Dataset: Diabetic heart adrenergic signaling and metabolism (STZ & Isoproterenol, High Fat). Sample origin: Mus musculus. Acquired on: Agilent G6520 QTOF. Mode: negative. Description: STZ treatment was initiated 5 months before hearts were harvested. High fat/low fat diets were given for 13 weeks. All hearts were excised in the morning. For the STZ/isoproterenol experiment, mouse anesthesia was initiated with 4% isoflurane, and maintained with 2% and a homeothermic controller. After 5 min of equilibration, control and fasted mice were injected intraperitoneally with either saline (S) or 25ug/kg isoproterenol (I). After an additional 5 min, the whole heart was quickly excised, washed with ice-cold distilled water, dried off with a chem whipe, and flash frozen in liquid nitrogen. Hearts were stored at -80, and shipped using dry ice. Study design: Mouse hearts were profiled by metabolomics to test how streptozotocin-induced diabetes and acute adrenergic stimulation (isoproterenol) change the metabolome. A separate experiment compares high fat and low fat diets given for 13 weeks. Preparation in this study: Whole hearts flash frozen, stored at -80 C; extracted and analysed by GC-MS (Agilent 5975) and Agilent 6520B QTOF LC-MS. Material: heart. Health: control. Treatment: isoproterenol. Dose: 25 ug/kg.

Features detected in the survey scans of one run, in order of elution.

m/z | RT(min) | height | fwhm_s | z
639.183 | 27.64 | 7.8e2 | 6 | -
194.898 | 27.66 | 3.1e3 | 40 | -
559.453 | 27.69 | 1.8e3 | 38 | 1
911.535 | 27.71 | 3.6e3 | 55 | -
116.923 | 27.71 | 7.7e2 | 9 | -
907.502 | 27.73 | 8.3e2 | 65 | -
369.216 | 27.74 | 1.0e3 | 5 | -
272.872 | 27.76 | 1.2e3 | 26 | -
789.962 | 27.76 | 7.8e2 | 47 | -
407.265 | 27.78 | 8.5e2 | 16 | -
241.206 | 27.78 | 7.8e2 | 45 | -
197.797 | 27.79 | 7.9e2 | 7 | -
715.161 | 27.81 | 3.1e3 | 21 | 1
312.896 | 27.84 | 8.9e2 | 24 | -
369.222 | 27.86 | 9.8e2 | 22 | -
872.485 | 27.86 | 8.1e2 | 11 | -
210.917 | 27.86 | 7.7e2 | 7 | -
325.017 | 27.88 | 1.1e3 | 24 | -
259.910 | 27.88 | 9.6e2 | 51 | -
858.488 | 27.88 | 8.3e2 | 10 | -
846.472 | 27.88 | 8.2e2 | 11 | -
860.514 | 27.89 | 1.1e3 | 73 | -
369.227 | 27.89 | 8.2e2 | 7 | -
196.894 | 27.91 | 7.8e2 | 27 | -
332.257 | 27.93 | 1.0e3 | 34 | -
818.546 | 27.94 | 1.3e3 | 29 | -
325.021 | 27.94 | 9.0e2 | 18 | -
171.130 | 27.94 | 8.1e2 | 11 | -
579.112 | 27.96 | 8.7e2 | 12 | -
120.032 | 27.96 | 8.6e2 | 65 | -
174.948 | 27.98 | 8.6e2 | 29 | -
234.914 | 27.99 | 8.6e2 | 17 | -
197.798 | 27.99 | 7.8e2 | 44 | -
194.902 | 28.01 | 2.2e3 | 11 | -
437.252 | 28.01 | 1.1e3 | 28 | -
649.348 | 28.01 | 1.1e3 | 9 | -
913.541 | 28.01 | 8.9e2 | 40 | -
392.272 | 28.01 | 8.2e2 | 50 | -
857.487 | 28.03 | 2.0e3 | 85 | -
577.115 | 28.03 | 1.4e3 | 30 | 1
